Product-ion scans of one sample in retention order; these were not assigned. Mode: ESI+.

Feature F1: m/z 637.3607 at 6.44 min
165.0677,71
177.1168,65
211.1316,61
263.1347,58
361.2187,76
363.1890,206
364.1996,74
375.2083,58
383.1891,87
401.1970,79
406.2060,66
407.2014,64
476.2720,81
483.2412,86
500.6998,70
568.3329,91
595.8922,76
596.3326,1000
597.3335,514
598.3351,127
602.2787,60
612.3015,73

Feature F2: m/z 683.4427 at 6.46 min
244.1378,32
252.1245,99
287.1564,37
293.1333,34
352.1697,54
355.1594,87
356.1749,34
357.1634,32
383.2029,32
389.1950,37
424.1759,30
484.2692,34
493.7804,41
523.5927,32
539.2700,32
569.2831,32
584.2944,61
593.8577,37
596.3310,112
597.3507,80
664.3323,33
683.4336,1000

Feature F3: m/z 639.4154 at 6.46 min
120.9904,34
158.9661,45
189.0944,38
275.1397,33
275.2058,34
281.1610,35
319.2012,34
329.0692,37
363.1889,97
396.1877,38
419.2290,38
483.2561,39
553.2900,35
554.7661,34
558.5698,36
593.3256,34
596.3318,282
597.3340,122
600.2139,40
636.3152,41
637.3184,62
639.4073,1000

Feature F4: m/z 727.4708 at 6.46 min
163.1096,349
169.1351,314
203.1002,303
338.0987,268
345.1581,280
392.1518,343
429.1530,354
446.1527,303
483.2581,309
519.1571,286
560.2294,571
580.3165,303
593.3146,309
596.0715,337
596.3278,1000
597.3489,526
598.3234,274
642.3760,320
680.2780,469
681.2806,297
708.4243,337
725.4238,280

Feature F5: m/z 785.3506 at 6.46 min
192.0646,80
241.1528,72
245.1377,62
314.0977,62
357.2198,74
360.1487,84
372.1256,70
410.2834,66
470.1565,69
519.1699,70
523.2238,85
593.8383,76
596.3182,68
619.2850,118
693.2289,72
700.2709,78
702.2751,95
714.2919,101
719.9503,74
753.3075,182
783.3089,91
785.3399,1000

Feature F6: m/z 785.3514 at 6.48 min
134.0927,281
244.1329,281
250.1388,286
253.0248,255
313.1107,281
401.2029,291
446.1946,311
496.7232,337
541.2684,255
550.2141,260
565.2282,469
580.2204,260
596.3275,556
599.5117,281
637.2812,561
667.2559,270
699.2695,1000
700.2882,607
711.7919,276
713.2757,515
767.3203,367
781.5717,260

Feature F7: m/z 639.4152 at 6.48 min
140.0836,30
181.1201,37
199.0924,30
214.1352,39
243.0635,31
252.0380,28
259.1174,30
281.1609,30
300.9229,31
347.1946,30
363.1854,51
364.1908,32
375.2033,31
531.2027,32
531.3495,32
553.2981,53
560.2784,30
574.3481,31
596.3286,177
597.3423,64
598.3427,33
639.4084,1000

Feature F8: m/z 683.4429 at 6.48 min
232.0211,35
252.1266,32
257.0870,47
285.1228,37
287.0889,31
311.1276,30
315.1814,33
338.1608,42
355.1613,46
361.2145,40
417.2060,31
465.2194,35
490.7906,32
492.9093,32
564.3041,32
584.2859,35
585.3058,31
596.3391,114
597.3286,52
619.3140,33
651.3863,31
683.4343,1000

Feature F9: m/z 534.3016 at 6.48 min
112.1303,151
161.0899,128
191.0536,221
204.0621,1000
205.0620,208
244.1352,121
246.0858,126
247.1095,135
269.1215,116
275.0934,128
288.1086,427
302.1206,217
304.1251,135
320.1013,121
330.1144,205
396.1494,500
397.7143,128
411.1747,445
412.1778,171
431.2210,116
505.2074,123
518.2776,126

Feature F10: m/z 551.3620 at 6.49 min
170.0916,746
171.0611,1000
188.1404,983
214.1294,950
215.0887,627
241.1558,712
248.0599,712
259.1174,644
262.1120,712
276.0847,610
276.1210,898
312.7023,661
331.3259,746
373.1744,678
390.3108,763
391.6527,847
394.1974,729
484.2647,898
494.8865,983
496.6908,627
508.3123,661
533.2689,950

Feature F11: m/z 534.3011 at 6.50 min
162.0868,27
177.0463,32
191.0538,37
204.0627,362
205.0658,92
245.0884,136
267.0978,26
274.0919,28
288.1063,116
320.0926,31
326.8886,29
396.1473,109
397.2779,25
411.1767,107
423.6541,27
448.1940,26
467.2739,27
490.8481,28
493.2896,30
531.3130,26
532.3824,25
534.2938,1000

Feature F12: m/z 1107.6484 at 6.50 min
244.0513,15
244.1664,13
364.2433,13
407.2333,13
411.1746,32
412.1779,21
429.1200,14
433.7543,13
483.2624,15
530.9552,17
534.2928,1000
535.2948,275
535.4598,14
536.2995,92
537.2983,34
596.3285,224
596.4317,14
597.3346,63
598.3361,35
644.8452,14
962.6156,13
1107.6324,29

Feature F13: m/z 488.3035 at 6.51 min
140.1402,429
165.1239,400
175.0566,419
177.1617,400
196.1324,591
301.1440,400
314.8566,543
316.1788,410
331.9966,457
347.4173,638
359.1938,419
362.6838,429
370.2046,514
384.1659,419
391.2434,1000
413.2114,410
417.1248,429
419.4695,438
432.2468,619
436.2117,696
449.2817,467
461.2444,410

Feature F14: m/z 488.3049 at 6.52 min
113.0470,515
113.0829,680
182.0965,583
270.1217,447
272.1897,661
295.1917,437
308.1381,563
360.2205,466
387.1795,524
391.2416,1000
392.2598,437
401.1712,447
433.1245,456
436.4321,466
437.2349,418
446.7289,408
447.8528,408
450.7596,602
453.2307,456
458.7046,456
485.3183,486
486.3476,515

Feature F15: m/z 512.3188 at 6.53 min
122.0634,61
127.0813,52
128.0709,149
129.0702,50
175.0672,55
186.0551,57
196.1268,69
200.1442,70
207.1193,55
225.1227,1000
225.1695,65
226.1235,181
233.0441,55
241.0880,71
263.1959,51
288.2131,68
360.0052,64
422.6797,59
442.8420,51
469.2637,53
494.2981,51
509.3497,52

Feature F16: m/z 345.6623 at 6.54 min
70.9319,201
140.9613,212
159.0177,223
159.0804,216
168.1390,334
196.1324,924
197.1315,198
269.1158,388
286.0749,219
287.1218,453
299.1063,234
302.8943,198
305.1416,349
307.1509,953
308.1508,255
313.1269,230
316.1595,601
324.6610,1000
325.1588,241
327.1655,248
327.6687,428
336.6782,281

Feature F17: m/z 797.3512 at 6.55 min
263.1509,269
328.1171,269
330.8812,279
389.1443,264
418.0321,295
500.2590,269
541.2042,269
552.1746,345
570.1909,523
577.4294,305
596.3272,1000
597.3318,437
618.3046,315
664.3253,305
683.2723,274
711.2669,426
727.4822,300
748.2891,340
767.3211,305
780.3248,300
794.3161,284
795.5025,269

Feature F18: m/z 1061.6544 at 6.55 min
133.9799,84
229.1623,72
311.1595,79
329.1996,64
373.1826,97
485.3214,95
488.2950,898
489.3010,224
490.3008,87
518.2419,65
596.3264,1000
596.4657,67
597.3342,301
658.3394,67
830.4038,72
944.8897,89
993.5764,74
1001.2198,80
1017.3053,67
1033.0143,74
1048.5071,67
1054.5933,69

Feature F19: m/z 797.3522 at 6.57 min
114.0926,298
197.1315,307
307.1419,307
422.1356,514
553.1855,353
563.2144,518
564.2192,303
570.1868,684
571.1985,711
596.3367,1000
597.3305,518
631.2891,385
649.2996,431
684.2484,587
693.2488,362
711.2739,798
721.3262,321
747.3128,385
766.3111,321
768.3135,394
779.3300,872
780.3274,427

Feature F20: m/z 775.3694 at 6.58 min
141.0732,74
166.0307,161
184.0421,97
207.0563,78
207.1451,85
209.0734,92
221.0728,246
239.0845,142
249.0686,1000
250.0740,249
267.0787,196
269.0825,93
334.1870,72
401.2429,72
739.3448,146
740.3332,87
757.3500,448
758.3519,173
759.3496,93
772.4686,91
773.4948,78
775.3605,237

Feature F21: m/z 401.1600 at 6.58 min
140.0522,124
168.0472,75
192.0731,78
210.0974,79
211.0910,124
215.0595,76
239.0680,84
241.0988,85
252.0918,134
254.0485,87
267.1173,110
298.0505,112
308.1390,119
321.1172,79
327.1189,88
334.0924,101
343.0463,93
352.0979,81
362.1268,87
375.0994,76
395.1267,78
401.1555,1000

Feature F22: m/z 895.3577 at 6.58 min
107.0881,198
225.1605,159
245.1394,208
298.1089,185
373.1207,152
374.1112,149
543.2901,162
561.1269,156
596.3294,1000
597.3329,597
598.3480,205
612.1262,159
669.7400,162
670.3427,156
713.2372,169
783.3879,461
784.3871,247
785.3309,162
794.2593,159
824.2833,188
864.2881,179
877.3503,201

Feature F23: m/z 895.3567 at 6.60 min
218.9147,83
375.1841,89
482.1603,96
508.3438,85
510.7249,85
530.1895,88
557.2110,86
590.2198,109
596.0811,81
596.3295,719
597.3241,104
598.3298,112
609.8433,102
697.3221,151
730.2562,112
740.4189,81
757.3383,102
762.3997,86
783.3831,288
784.3960,86
816.3471,161
895.3467,1000

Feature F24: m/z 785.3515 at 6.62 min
226.9500,180
244.1353,156
421.1777,144
551.2150,353
552.2131,207
558.2311,138
637.2868,282
638.2908,162
699.2710,1000
700.2711,258
701.2609,180
701.3383,145
712.2967,144
735.3019,136
753.3106,433
754.3196,203
755.3188,153
767.3364,251
768.3372,203
781.5212,244
782.5251,129
782.8314,144

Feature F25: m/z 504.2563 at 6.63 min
158.9624,484
171.0639,536
181.0827,484
196.1357,649
200.1019,577
209.1206,588
248.2010,505
259.0598,484
288.8892,516
315.1179,557
333.0782,639
342.1326,588
359.2112,722
365.1023,670
408.2420,516
421.2204,546
426.8142,546
437.5137,577
438.8721,1000
485.3487,742
487.3444,516
502.3419,546

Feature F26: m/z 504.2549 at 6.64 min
127.0453,26
133.0873,21
196.1350,21
215.0973,26
243.1223,20
246.0482,28
247.1046,26
258.8963,27
261.1396,23
357.1669,26
359.2085,47
365.1780,20
378.7932,23
430.9977,20
437.1850,25
444.2296,20
445.7698,22
459.3157,26
482.1732,20
485.3566,26
491.4652,20
504.2490,1000

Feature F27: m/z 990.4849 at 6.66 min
122.9841,94
225.1215,84
290.1462,102
335.1479,81
363.1856,79
419.2784,132
420.2787,90
449.1885,81
479.2581,81
488.2803,84
490.2425,85
521.2222,79
573.7469,88
596.3289,1000
597.3286,274
598.3365,135
710.6610,82
732.8937,84
785.3929,79
790.6728,82
863.4041,84
990.4750,361

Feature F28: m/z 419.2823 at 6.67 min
142.0562,29
149.0226,31
171.0660,26
195.9707,25
207.0248,29
227.0579,23
311.0891,24
319.2261,24
334.8969,24
335.1701,29
339.2672,24
346.0979,34
346.7981,22
350.1344,26
350.8862,23
359.3975,33
362.6831,27
364.3269,31
400.0079,26
408.1857,23
417.2659,23
419.2762,1000

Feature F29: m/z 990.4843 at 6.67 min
221.1083,57
277.1473,66
281.1510,49
290.1468,81
299.1235,49
302.1500,57
355.2289,91
362.2089,46
419.2761,123
447.1858,152
448.1916,79
459.1991,60
486.1851,48
543.3682,48
555.5305,54
568.5675,52
596.3293,1000
597.3332,320
598.3354,85
675.2729,48
679.3090,46
896.4670,78

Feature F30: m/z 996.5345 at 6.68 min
162.0893,85
222.1275,88
279.1755,99
297.1612,82
302.1569,85
316.0903,83
320.1976,86
362.2185,127
363.2165,167
379.1888,94
417.1939,94
419.2782,141
425.2122,82
504.2328,94
576.3215,123
596.3279,1000
597.3358,479
598.3353,107
599.3268,127
745.6654,88
993.4731,116
996.5242,195

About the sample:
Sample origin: Cyanobacteria
Acquired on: maXis
Preparation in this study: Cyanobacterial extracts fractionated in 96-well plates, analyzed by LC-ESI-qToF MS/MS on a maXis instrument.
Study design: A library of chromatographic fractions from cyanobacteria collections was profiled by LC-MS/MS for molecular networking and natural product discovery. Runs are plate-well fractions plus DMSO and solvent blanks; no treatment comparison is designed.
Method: LC-ESI-qToF MS/MS, maXis
Study: Cyanobacteria
Repository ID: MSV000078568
